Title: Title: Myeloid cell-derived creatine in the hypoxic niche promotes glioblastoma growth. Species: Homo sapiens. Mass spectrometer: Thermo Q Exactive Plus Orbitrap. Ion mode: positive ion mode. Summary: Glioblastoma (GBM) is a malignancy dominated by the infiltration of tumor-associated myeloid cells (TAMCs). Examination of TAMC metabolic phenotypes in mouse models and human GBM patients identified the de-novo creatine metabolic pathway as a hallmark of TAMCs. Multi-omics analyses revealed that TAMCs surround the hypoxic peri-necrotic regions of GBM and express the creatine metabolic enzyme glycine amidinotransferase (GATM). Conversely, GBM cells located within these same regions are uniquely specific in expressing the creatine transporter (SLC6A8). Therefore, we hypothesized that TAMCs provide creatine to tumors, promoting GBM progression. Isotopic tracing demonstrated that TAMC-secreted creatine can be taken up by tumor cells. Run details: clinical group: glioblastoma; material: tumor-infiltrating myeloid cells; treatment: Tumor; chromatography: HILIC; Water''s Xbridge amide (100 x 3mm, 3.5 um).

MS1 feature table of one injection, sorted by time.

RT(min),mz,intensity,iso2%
15.43,218.8600,1.1e4,-
15.47,332.8106,1.8e4,-
15.47,254.8365,1.7e4,-
15.47,153.0658,1.7e4,-
15.47,436.3186,1.5e4,-
15.47,137.9483,1.4e4,-
15.47,245.0425,1.2e4,-
15.47,83.0687,1.1e4,-
15.47,390.7691,9.9e3,-
15.50,405.2096,1.8e4,-
15.50,216.1958,1.5e4,-
15.50,164.1281,1.5e4,-
15.50,123.9715,9.3e3,-
15.53,414.3213,1.6e4,-
15.53,358.0294,1.3e4,-
15.53,344.3158,1.2e4,-
15.57,83.0577,3.8e4,-
15.57,150.1124,1.4e4,-
15.57,314.2692,1.1e4,-
15.60,132.0849,1.6e4,-
15.60,297.9997,1.6e4,-
15.60,186.9953,1.1e4,-
15.60,83.0517,9.9e3,-
15.63,118.0768,1.3e4,-
15.63,75.0917,1.3e4,-
15.63,185.0766,1.2e4,-
15.63,310.0866,1.1e4,-
15.63,151.1230,1.1e4,-
15.63,722.5066,9.8e3,-
15.67,206.0552,1.6e4,-
15.67,457.3040,1.4e4,-
15.67,372.8314,1.4e4,-
15.67,138.0663,1.3e4,-
15.67,201.1233,1.2e4,-
15.70,272.2334,1.6e4,-
15.70,248.1855,1.4e4,-
15.70,62.9819,1.4e4,-
15.70,155.0924,1.2e4,-
15.70,105.0739,1.2e4,-
15.73,214.8359,1.5e4,-
15.73,341.2180,1.2e4,-
15.73,684.4859,9.9e3,-
15.77,89.0709,3.0e4,-
15.77,262.9780,2.2e4,-
15.77,234.8338,1.9e4,-
15.77,96.9277,1.5e4,-
15.77,356.8575,1.4e4,-
15.80,190.1437,1.8e4,-
15.84,83.0580,4.6e4,-
15.87,433.2833,1.8e4,-
15.87,596.4358,1.6e4,-
15.87,180.0444,1.4e4,-
15.87,409.1830,8.1e3,-
15.90,197.0007,9.7e4,-
15.90,626.9416,3.8e4,-
15.90,583.9480,3.1e4,-
15.90,238.0273,2.3e4,-
15.90,146.9802,1.5e4,-
15.90,118.1168,1.4e4,-
15.90,368.0281,1.2e4,-
15.90,445.3353,9.5e3,-
15.94,154.8803,1.8e4,-
15.94,123.9407,1.7e4,-
15.94,129.0739,1.2e4,-
15.94,146.0599,1.2e4,-
15.97,129.1386,2.4e5,-
15.97,77.0709,7.6e4,-
15.97,132.0767,2.1e4,-
15.97,229.1990,2.0e4,-
15.97,171.0763,1.9e4,-
15.97,139.9147,1.7e4,-
15.97,304.1752,1.6e4,-
15.97,274.8552,1.6e4,-
15.97,218.8598,1.5e4,-
15.97,162.0760,1.4e4,-
15.97,160.1807,1.4e4,-
15.97,230.8100,1.3e4,-
15.97,552.4101,1.1e4,-
16.00,176.0917,2.2e4,-
16.00,270.8104,1.8e4,-
16.00,134.1061,1.8e4,-
16.00,202.0560,1.4e4,-
16.00,182.0812,1.4e4,-
16.00,101.1154,1.2e4,-
16.00,168.0655,1.2e4,-
16.04,215.1577,1.5e4,-
16.04,721.5040,1.4e4,-
16.04,138.9382,1.4e4,-
16.07,240.1521,1.4e4,-
16.07,151.1229,1.4e4,-
16.07,200.2372,1.3e4,-
16.07,264.2169,9.6e3,-
16.10,133.0860,1.4e4,-
16.10,372.3469,1.4e4,-
16.14,296.3058,2.3e4,-
16.14,216.8806,2.2e4,-
16.14,202.1073,1.7e4,-
16.14,137.9483,1.3e4,-
16.14,286.2375,1.2e4,-
16.14,204.0865,1.2e4,-
16.14,175.1079,9.6e3,-
16.17,89.0709,3.2e4,-
16.17,214.8498,2.2e4,-
16.17,420.3187,1.5e4,-
16.17,207.1127,1.5e4,-
16.17,178.9248,1.4e4,-
16.17,314.2686,1.1e4,-
16.20,118.1226,1.8e4,-
16.20,127.1230,1.6e4,-
16.20,200.1110,1.6e4,-
16.20,141.1385,1.6e4,-
16.20,216.1594,1.2e4,-
16.20,457.3035,1.1e4,-
16.24,301.1867,1.8e4,-
16.24,185.0590,1.5e4,-
16.24,245.0425,1.1e4,-
16.27,278.9551,2.3e4,-
16.27,608.9486,1.6e4,-
16.27,187.0963,1.3e4,-
16.30,161.0920,1.5e4,-
16.30,304.2478,1.2e4,-
16.34,77.0709,8.7e4,-
16.34,185.1284,1.6e4,-
16.34,144.0478,1.2e4,-
16.37,607.9480,4.5e4,-
16.37,170.0811,1.8e4,-
16.37,264.2169,1.8e4,-
16.37,201.1233,1.6e4,-
16.37,602.9423,1.6e4,-
16.37,75.0917,9.8e3,-
16.44,77.0709,7.5e4,-
16.44,140.0706,2.0e4,-
16.44,190.1073,1.9e4,-
16.44,197.1284,1.9e4,-
16.44,133.0761,1.8e4,-
16.44,433.2836,1.8e4,-
16.44,234.8518,1.2e4,-
16.44,176.1394,1.1e4,-
16.44,380.1843,1.1e4,-
16.44,168.8621,1.0e4,-
16.47,146.1590,2.3e4,-
16.47,189.1232,2.0e4,-
16.47,153.0658,2.0e4,-
16.47,139.9147,1.6e4,-
16.47,87.0553,1.6e4,-
16.47,118.1168,1.3e4,-
16.47,173.0784,1.2e4,-
16.47,458.3472,1.1e4,-
16.47,216.1231,1.1e4,-
16.51,128.1069,2.5e4,-
16.51,132.1073,1.8e4,-
16.51,280.2117,1.6e4,-
16.51,341.0031,1.2e4,-
16.54,83.0584,9.5e4,-
16.54,358.0295,2.7e4,-
16.54,154.0973,1.6e4,-
16.54,85.0760,1.4e4,-
16.54,133.0859,1.1e4,-
16.57,596.4354,1.4e4,-
16.57,272.8728,1.3e4,-
16.57,310.1146,1.3e4,-
16.61,196.1260,2.0e4,-
16.61,316.9097,1.9e4,-
16.61,183.1240,1.6e4,-
16.61,180.1018,1.6e4,-
16.64,372.3466,1.6e4,-
16.64,86.0713,1.4e4,-
16.64,240.1522,1.4e4,-
16.67,332.8848,1.8e4,-
16.67,328.1966,1.5e4,-
16.67,253.1758,1.4e4,-
16.71,198.8760,2.2e4,-
16.71,387.1796,1.3e4,-
16.74,245.2465,1.9e4,-
16.74,288.2536,1.8e4,-
16.74,176.0918,1.7e4,-
16.74,133.0976,1.5e4,-
16.74,118.0768,1.4e4,-
16.74,114.1277,1.3e4,-
16.74,116.8909,1.1e4,-
16.77,134.0712,1.6e4,-
16.77,200.2372,1.6e4,-
16.77,124.0393,1.5e4,-
16.77,437.0427,1.4e4,-
16.77,126.0913,1.4e4,-
16.77,310.0972,1.3e4,-
16.77,227.1025,1.1e4,-
16.81,212.8389,1.9e4,-
16.81,260.0108,1.7e4,-
16.81,332.8108,1.6e4,-
16.81,200.8937,1.3e4,-
16.81,129.0739,1.3e4,-
16.81,179.1178,1.2e4,-
16.81,192.1382,1.1e4,-
16.81,258.2793,9.9e3,-
16.81,722.5046,9.3e3,-
16.84,132.0968,2.2e4,-
16.84,314.2691,1.5e4,-
16.84,420.3185,1.3e4,-
16.84,134.1061,1.2e4,-
